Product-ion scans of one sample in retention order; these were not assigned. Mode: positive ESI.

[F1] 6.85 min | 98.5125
  [56.9655,1000]
  [57.0454,86]

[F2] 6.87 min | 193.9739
  [58.0658,266]
  [107.0494,187]
  [135.0440,1000]

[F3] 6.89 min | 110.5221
  [56.9654,98]
  [60.0451,46]
  [69.0453,56]
  [72.9377,80]
  [77.9992,101]
  [79.0184,41]
  [87.0044,1000]
  [88.0046,212]
  [88.0236,99]
  [90.9480,42]
  [96.0097,136]
  [97.0099,151]
  [99.0140,75]

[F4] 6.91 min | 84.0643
  [56.0502,1000]

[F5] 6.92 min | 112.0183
  [51.9412,62]
  [56.9656,156]
  [66.9982,59]
  [68.0080,144]
  [77.0132,130]
  [84.0813,72]
  [86.0183,121]
  [89.0023,1000]
  [98.0078,463]
  [100.0288,70]

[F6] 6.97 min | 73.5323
  [56.0502,1000]
  [56.0584,167]
  [57.0342,287]
  [57.9819,143]
  [68.9151,158]
  [70.8954,267]

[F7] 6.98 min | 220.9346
  [56.9655,128]
  [57.0707,146]
  [90.9771,1000]
  [174.9850,162]
  [197.0121,69]
  [198.0001,67]

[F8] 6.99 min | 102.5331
  [56.9655,1000]
  [70.0132,103]
  [79.0184,473]
  [88.0235,219]

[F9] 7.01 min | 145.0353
  [62.9297,335]
  [78.9975,59]
  [84.9602,60]
  [97.0080,151]
  [103.9560,89]
  [121.9662,614]
  [122.0194,1000]
  [145.0350,288]

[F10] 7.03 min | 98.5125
  [56.9655,1000]
  [57.0453,67]

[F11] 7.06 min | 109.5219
  [69.0452,40]
  [72.9376,47]
  [77.9992,120]
  [86.0067,57]
  [87.0044,1000]
  [96.0095,111]
  [98.0140,41]

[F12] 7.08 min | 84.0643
  [56.0502,1000]
  [74.1040,60]

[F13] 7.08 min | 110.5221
  [56.9655,113]
  [60.0451,46]
  [69.0453,59]
  [72.9377,81]
  [77.9992,86]
  [79.0182,47]
  [87.0044,1000]
  [88.0046,216]
  [88.0235,77]
  [96.0095,79]
  [97.0098,110]
  [99.0139,58]

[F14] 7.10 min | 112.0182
  [56.9655,132]
  [61.0406,63]
  [77.0135,415]
  [86.0184,71]
  [89.0022,1000]
  [95.0492,49]
  [98.0077,577]
  [101.8911,53]
  [109.0339,51]
  [112.0179,112]

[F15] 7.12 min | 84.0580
  [56.0502,683]
  [60.9951,35]
  [70.0171,316]
  [73.9478,35]
  [84.0560,1000]

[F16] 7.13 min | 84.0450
  [56.0502,166]
  [84.0448,1000]

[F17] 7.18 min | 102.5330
  [56.9655,1000]
  [70.0133,109]
  [79.0184,399]
  [88.0235,188]

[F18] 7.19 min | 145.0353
  [62.9298,426]
  [70.0833,58]
  [70.0873,54]
  [84.9604,75]
  [97.0079,139]
  [103.9558,99]
  [121.9662,1000]
  [122.0193,856]
  [145.0349,232]

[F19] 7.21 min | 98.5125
  [56.9655,1000]
  [57.0454,86]

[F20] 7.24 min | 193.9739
  [58.0659,230]
  [107.0494,188]
  [135.0441,1000]

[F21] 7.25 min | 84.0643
  [56.0502,1000]

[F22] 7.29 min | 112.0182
  [56.9655,223]
  [59.9309,50]
  [77.0133,331]
  [84.0810,109]
  [86.0184,86]
  [88.0049,56]
  [88.0233,67]
  [89.0023,1000]
  [98.0076,691]
  [100.0124,88]
  [101.0112,48]
  [107.0123,44]
  [112.0180,241]

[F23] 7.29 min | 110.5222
  [56.9655,79]
  [69.0454,72]
  [72.9376,67]
  [77.9992,109]
  [87.0044,1000]
  [88.0046,242]
  [88.0236,89]
  [90.9481,47]
  [96.0096,99]
  [97.0098,141]
  [99.0137,88]

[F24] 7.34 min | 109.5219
  [69.0451,48]
  [72.9377,51]
  [77.9992,120]
  [86.0070,57]
  [87.0044,1000]
  [96.0097,142]

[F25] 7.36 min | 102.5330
  [56.9655,1000]
  [70.0132,82]
  [79.0184,398]
  [88.0237,199]

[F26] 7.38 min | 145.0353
  [62.9297,469]
  [97.0079,78]
  [103.9558,102]
  [121.9662,1000]
  [122.0192,564]
  [145.0349,128]

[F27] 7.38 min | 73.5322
  [51.3259,156]
  [56.0503,1000]
  [56.6247,160]
  [57.0342,354]
  [65.9539,180]

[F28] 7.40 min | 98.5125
  [56.9655,1000]
  [57.0453,112]

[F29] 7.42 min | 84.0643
  [56.0502,1000]

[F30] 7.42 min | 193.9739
  [58.0658,246]
  [107.0494,157]
  [135.0440,1000]

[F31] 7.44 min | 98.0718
  [56.9655,844]
  [57.0454,61]
  [98.0716,1000]

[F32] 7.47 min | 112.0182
  [56.9655,221]
  [61.0405,54]
  [68.0080,85]
  [70.0658,61]
  [76.8891,50]
  [77.0134,309]
  [80.9840,50]
  [86.0181,69]
  [88.0046,104]
  [89.0023,1000]
  [98.0076,922]
  [100.0111,69]
  [100.0293,74]
  [107.0129,71]
  [112.0183,437]

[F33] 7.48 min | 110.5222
  [56.9654,44]
  [69.0452,73]
  [72.9377,73]
  [77.9992,132]
  [87.0044,1000]
  [88.0046,352]
  [90.9481,47]
  [96.0096,151]
  [97.0098,166]
  [99.0140,61]

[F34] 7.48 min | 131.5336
  [71.0723,42]
  [86.0968,1000]
  [99.0035,125]
  [122.0193,226]

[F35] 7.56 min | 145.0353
  [62.9297,480]
  [103.9559,169]
  [121.9662,1000]
  [122.0193,396]
  [145.0355,98]

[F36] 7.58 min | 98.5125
  [56.0501,62]
  [56.9655,1000]
  [57.0454,202]
  [70.0657,97]

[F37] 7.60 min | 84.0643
  [56.0502,1000]
  [60.0124,52]
  [64.0287,60]

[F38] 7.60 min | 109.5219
  [72.9376,46]
  [77.9993,114]
  [87.0044,1000]
  [96.0097,93]

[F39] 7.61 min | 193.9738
  [58.0659,231]
  [107.0493,195]
  [135.0440,1000]

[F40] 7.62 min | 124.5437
  [83.0608,1000]
  [84.0448,116]
  [84.0560,175]
  [107.0607,224]

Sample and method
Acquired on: Q Exactive Plus
Preparation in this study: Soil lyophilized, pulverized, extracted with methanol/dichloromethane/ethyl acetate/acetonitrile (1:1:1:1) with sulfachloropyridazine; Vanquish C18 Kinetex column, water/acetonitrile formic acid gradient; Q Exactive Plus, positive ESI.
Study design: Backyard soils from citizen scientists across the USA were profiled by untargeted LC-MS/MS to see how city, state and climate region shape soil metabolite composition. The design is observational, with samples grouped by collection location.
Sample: method: C18 reverse phase, positive mode, Q Exactive Plus; extract: methanol/dichloromethane/ethyl acetate/acetonitrile 1:1:1:1; setting: city: Oklahoma City; material: backyard soil; state: OK
Data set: Universtiy of Oklahoma USA soils 2019
Accession: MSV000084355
